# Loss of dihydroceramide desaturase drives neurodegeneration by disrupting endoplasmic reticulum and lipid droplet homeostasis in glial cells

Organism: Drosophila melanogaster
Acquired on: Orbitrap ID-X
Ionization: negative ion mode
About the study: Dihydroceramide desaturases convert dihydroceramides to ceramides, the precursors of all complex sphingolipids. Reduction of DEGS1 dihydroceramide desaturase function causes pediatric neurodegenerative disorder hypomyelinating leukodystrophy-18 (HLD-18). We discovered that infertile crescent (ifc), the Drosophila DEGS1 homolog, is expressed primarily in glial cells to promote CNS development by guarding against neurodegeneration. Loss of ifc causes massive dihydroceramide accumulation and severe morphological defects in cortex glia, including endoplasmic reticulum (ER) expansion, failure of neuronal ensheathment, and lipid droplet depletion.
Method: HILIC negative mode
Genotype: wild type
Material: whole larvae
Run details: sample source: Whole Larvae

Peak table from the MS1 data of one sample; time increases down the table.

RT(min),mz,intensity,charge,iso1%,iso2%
0.89,254.104,1.5e5,-,-,-
0.89,159.103,9.4e4,-,-,-
0.89,268.119,9.2e4,-,-,-
0.89,243.197,7.8e4,-,-,-
0.89,336.228,5.7e4,-,-,-
0.89,178.115,5.4e4,-,-,-
0.89,155.108,5.2e4,-,-,-
0.90,184.626,1.9e5,2,33,-
0.90,201.071,1.8e5,-,-,-
0.90,669.435,1.5e5,-,-,-
0.90,309.231,9.3e4,-,-,-
0.90,703.467,8.7e4,-,-,-
0.90,142.051,7.1e4,-,-,-
0.90,141.092,5.1e4,-,-,-
0.90,182.046,1.1e5,-,-,-
0.91,312.182,2.0e5,-,-,-
0.91,352.212,1.8e5,-,-,-
0.91,317.126,1.4e5,-,-,-
0.91,91.030,8.5e4,-,-,-
0.91,725.500,7.9e4,-,-,-
0.91,215.165,7.3e4,-,-,-
0.91,195.176,6.2e4,-,-,-
0.91,138.056,5.3e4,-,-,-
0.91,185.119,5.1e4,-,-,-
0.91,243.172,4.7e4,-,-,-
0.92,594.278,1.1e5,-,-,-
0.92,330.134,9.5e4,-,-,-
0.93,93.010,1.3e5,-,-,-
0.93,144.111,7.0e4,-,-,-
0.93,118.051,3.1e4,-,-,-
0.93,129.092,1.7e5,-,-,-
0.94,496.268,4.9e4,-,-,-
0.94,599.311,4.7e4,-,-,-
0.94,310.166,4.5e4,-,-,-
0.94,296.223,2.9e4,-,-,-
0.94,221.155,2.8e4,-,-,-
0.95,571.290,1.7e5,-,-,-
0.95,242.176,1.1e5,-,-,-
0.95,197.107,6.5e4,-,-,-
0.95,119.025,3.2e4,-,-,-
0.95,171.103,1.2e5,-,-,-
0.95,229.156,7.6e4,-,-,-
0.95,171.012,7.5e4,-,-,-
0.95,155.002,7.2e4,-,-,-
0.95,96.978,3.5e4,-,-,-
0.95,231.160,3.0e4,-,-,-
0.95,257.176,3.0e4,-,-,-
0.95,171.067,2.7e4,-,-,-
0.95,111.020,2.6e4,-,-,-
0.95,286.166,2.1e4,-,-,-
0.95,174.059,2.1e4,-,-,-
0.96,712.493,1.6e5,-,-,-
0.96,543.259,4.4e4,-,-,-
0.96,201.177,2.7e4,-,-,-
0.96,214.108,1.7e4,-,-,-
0.96,195.139,1.4e4,-,-,-
0.97,202.108,1.5e5,-,-,-
0.97,99.020,8.8e4,-,-,-
0.97,741.528,6.6e4,-,-,-
0.97,95.980,5.9e4,-,-,-
0.97,173.082,5.6e4,-,-,-
0.97,137.941,5.4e4,-,-,-
0.97,183.103,4.1e4,-,-,-
0.97,169.087,3.2e4,-,-,-
0.97,106.041,1.5e4,-,-,-
0.98,569.274,1.7e5,-,-,-
0.98,131.071,1.5e5,-,-,-
0.98,595.290,1.3e5,1,50,-
0.98,157.087,8.0e4,-,-,-
0.98,571.289,7.6e4,-,-,-
0.98,130.087,6.1e4,-,-,-
0.98,172.098,5.8e4,-,-,-
0.98,186.114,2.8e4,-,-,-
0.98,90.010,2.7e4,-,-,-
0.98,236.093,2.6e4,-,-,-
0.98,393.204,1.4e4,-,-,-
0.98,202.050,4.2e4,-,-,-
0.98,82.030,1.5e4,-,-,-
0.99,716.523,1.5e5,1,52,16
0.99,742.539,1.4e5,1,51,18
0.99,740.525,1.4e5,-,-,-
0.99,202.093,4.0e4,-,-,-
0.99,159.030,2.6e4,-,-,-
0.99,370.223,2.1e4,-,-,-
0.99,228.161,2.0e4,-,-,-
0.99,117.019,1.4e4,-,-,-
1.00,716.525,1.8e5,1,42,13
1.00,173.118,9.5e4,1,15,-
1.00,569.443,9.3e4,1,43,-
1.00,697.293,9.0e4,1,33,-
1.00,738.509,7.9e4,1,53,-
1.00,135.045,6.2e4,-,-,-
1.00,551.397,5.8e4,-,-,-
1.00,116.929,4.7e4,-,-,-
1.00,527.433,4.4e4,-,-,-
1.00,553.411,4.2e4,-,-,-
1.00,526.421,3.7e4,-,-,-
1.00,203.129,3.0e4,-,-,-
1.00,655.423,2.7e4,-,-,-
1.00,154.087,2.4e4,-,-,-
1.00,499.401,2.3e4,-,-,-
1.00,387.225,2.3e4,-,-,-
1.00,109.942,2.2e4,-,-,-
1.00,395.244,1.8e4,-,-,-
1.00,79.391,1.5e4,-,-,-
1.00,280.265,1.4e4,-,-,-
1.00,165.056,1.3e4,-,-,-
1.00,660.461,1.6e5,1,38,-
1.00,202.072,1.0e5,-,-,-
1.00,131.071,1.0e5,-,-,-
1.00,173.489,7.9e4,-,-,-
1.00,550.412,7.1e4,1,42,-
1.00,196.099,3.8e4,-,-,-
1.00,214.145,2.8e4,-,-,-
1.00,555.427,2.7e4,-,-,-
1.00,658.445,2.3e4,-,-,-
1.00,534.417,1.3e4,-,-,-
1.01,76.970,1.6e5,-,-,-
1.01,93.009,1.4e5,-,-,-
1.01,202.089,7.5e4,-,-,-
1.01,136.943,6.8e4,-,-,-
1.01,97.041,4.7e4,-,-,-
1.01,93.001,3.6e4,-,-,-
1.01,88.004,2.9e4,-,-,-
1.01,114.020,2.8e4,-,-,-
1.01,552.428,2.5e4,-,-,-
1.02,202.070,1.7e5,-,-,-
1.02,687.481,1.5e5,-,-,-
1.02,713.498,1.1e5,-,-,-
1.02,525.417,1.0e5,-,-,-
1.02,202.108,9.0e4,-,-,-
1.02,632.430,7.7e4,1,35,-
1.02,185.082,5.0e4,-,-,-
1.02,226.192,5.0e4,-,-,-
1.02,684.461,3.2e4,-,-,-
1.02,373.045,2.5e4,-,-,-
1.02,267.081,2.2e4,-,-,-
1.02,70.817,2.2e4,-,-,-
1.02,153.023,2.1e4,-,-,-
1.02,371.065,2.1e4,-,-,-
1.02,557.479,1.9e4,-,-,-
1.02,554.414,1.6e4,-,-,-
1.02,367.103,1.5e4,-,-,-
1.03,384.312,1.0e5,1,26,-
1.03,742.540,8.9e4,-,-,-
1.03,220.065,6.8e4,-,-,-
1.03,336.327,5.8e4,-,-,-
1.03,585.511,5.5e4,1,46,-
1.03,541.413,4.3e4,-,-,-
1.03,314.078,3.6e4,-,-,-
1.03,189.090,3.3e4,-,-,-
1.03,315.075,3.2e4,-,-,-
1.03,275.104,3.2e4,-,-,-
1.03,116.072,3.1e4,-,-,-
1.03,299.026,3.1e4,-,-,-
1.03,443.248,2.9e4,-,-,-
1.03,121.041,2.7e4,-,-,-
1.03,695.312,2.6e4,-,-,-
1.03,116.935,2.2e4,-,-,-
1.03,371.229,2.1e4,-,-,-
1.03,243.160,2.0e4,-,-,-
1.03,534.491,1.8e4,-,-,-
1.03,678.298,1.8e4,-,-,-
1.03,662.469,1.6e4,-,-,-
1.03,313.078,2.0e5,-,-,-
1.03,297.047,7.5e4,-,-,-
1.03,293.151,6.4e4,1,25,-
1.03,372.275,5.7e4,-,-,-
1.03,393.278,4.6e4,-,-,-
1.03,295.122,4.5e4,-,-,-
1.03,241.120,3.9e4,-,-,-
1.03,416.022,2.8e4,-,-,-
1.03,584.499,2.7e4,-,-,-
1.03,687.546,2.4e4,-,-,-
1.03,136.052,2.2e4,-,-,-
1.03,508.474,1.9e4,-,-,-
1.03,159.066,1.7e4,-,-,-
1.03,375.275,1.4e4,-,-,-
1.03,330.167,1.3e4,-,-,-
1.04,224.028,1.2e5,-,-,-
1.04,101.061,1.1e5,-,-,-
1.04,403.306,1.0e5,1,23,-
1.04,240.059,8.5e4,-,-,-
1.04,143.071,6.6e4,-,-,-
1.04,188.093,6.4e4,-,-,-
1.04,297.243,5.3e4,-,-,-
1.04,233.155,4.9e4,-,-,-
1.04,536.505,4.5e4,1,32,-
1.04,583.494,4.3e4,-,-,-
1.04,367.189,4.0e4,-,-,-
1.04,158.082,3.9e4,-,-,-
1.04,659.512,3.3e4,-,-,-
1.04,219.176,2.6e4,-,-,-
1.04,259.130,2.5e4,-,-,-
1.04,70.816,2.4e4,-,-,-
1.04,356.280,2.3e4,-,-,-
1.04,175.098,2.2e4,-,-,-
1.04,415.306,2.0e4,-,-,-
1.04,357.214,2.0e4,-,-,-
1.04,218.986,2.0e4,-,-,-
